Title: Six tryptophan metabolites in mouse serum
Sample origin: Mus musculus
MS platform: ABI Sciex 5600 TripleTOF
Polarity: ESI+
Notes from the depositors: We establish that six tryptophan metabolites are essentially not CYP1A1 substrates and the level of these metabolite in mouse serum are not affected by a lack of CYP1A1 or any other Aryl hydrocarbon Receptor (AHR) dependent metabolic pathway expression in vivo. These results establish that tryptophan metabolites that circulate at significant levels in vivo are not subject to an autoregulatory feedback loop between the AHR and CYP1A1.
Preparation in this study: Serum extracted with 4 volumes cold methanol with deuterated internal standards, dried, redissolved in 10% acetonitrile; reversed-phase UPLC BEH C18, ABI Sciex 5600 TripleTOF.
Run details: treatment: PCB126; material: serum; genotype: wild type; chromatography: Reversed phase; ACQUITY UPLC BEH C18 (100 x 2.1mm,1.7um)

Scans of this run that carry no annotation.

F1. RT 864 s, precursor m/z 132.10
	62.928; 100
	63.926; 6
	90.901; 10
	102.950; 4
	103.954; 25

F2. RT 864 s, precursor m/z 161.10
	90.047; 21
	133.062; 96
	146.081; 40
	146.101; 27
	161.102; 100

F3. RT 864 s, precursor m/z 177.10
	81.070; 39
	91.056; 41
	94.905; 42
	105.069; 22
	135.927; 100
	149.024; 79

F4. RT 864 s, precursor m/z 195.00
	51.021; 8
	77.037; 100
	89.053; 22
	93.035; 6
	95.044; 53
	121.027; 66
	149.060; 36
	163.076; 51
	167.068; 99
	167.074; 52

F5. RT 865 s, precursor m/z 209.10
	95.084; 53
	105.068; 56
	151.081; 100

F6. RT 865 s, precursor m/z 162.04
	73.030; 100
	116.074; 25

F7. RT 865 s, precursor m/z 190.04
	190.159; 100

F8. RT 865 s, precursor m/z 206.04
	123.076; 45
	150.023; 100

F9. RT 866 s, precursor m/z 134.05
	64.929; 100

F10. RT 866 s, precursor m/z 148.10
	130.028; 100

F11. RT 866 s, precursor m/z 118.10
	58.064; 100
	76.934; 21

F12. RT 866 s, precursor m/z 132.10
	62.928; 100

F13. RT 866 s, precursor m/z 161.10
	161.092; 100

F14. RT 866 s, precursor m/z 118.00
	58.059; 25
	58.065; 100

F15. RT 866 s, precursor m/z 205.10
	121.030; 84
	123.081; 100
	149.024; 94

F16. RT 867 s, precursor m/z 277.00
	57.072; 37
	86.098; 41
	184.074; 61
	209.934; 77
	223.999; 49
	240.100; 69
	241.098; 57
	256.024; 63
	256.036; 52
	269.013; 100

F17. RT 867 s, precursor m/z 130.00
	100.959; 100

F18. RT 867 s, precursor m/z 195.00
	65.039; 7
	95.050; 100
	121.026; 25
	167.068; 58

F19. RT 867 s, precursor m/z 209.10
	79.053; 62
	91.052; 100

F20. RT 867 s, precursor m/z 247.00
	247.150; 100

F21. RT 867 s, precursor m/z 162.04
	73.026; 21
	73.033; 21
	116.069; 100
	144.070; 10

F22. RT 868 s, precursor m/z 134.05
	58.065; 100

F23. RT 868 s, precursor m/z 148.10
	66.032; 100

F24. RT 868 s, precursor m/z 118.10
	58.065; 100
	59.072; 52

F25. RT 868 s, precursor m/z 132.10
	62.926; 100

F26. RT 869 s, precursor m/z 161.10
	77.034; 52
	161.099; 100

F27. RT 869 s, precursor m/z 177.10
	91.052; 39
	101.058; 21
	109.103; 21
	149.024; 75
	149.095; 100

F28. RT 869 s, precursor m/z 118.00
	58.066; 100
	59.074; 24
	59.931; 16
	61.929; 11
	76.932; 6

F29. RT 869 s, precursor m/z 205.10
	123.081; 100
	149.020; 48

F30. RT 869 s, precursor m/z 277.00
	102.091; 28
	209.932; 66
	223.999; 63
	239.240; 30
	239.994; 65
	240.097; 44
	240.996; 33
	256.025; 100
	257.028; 31
	269.009; 78
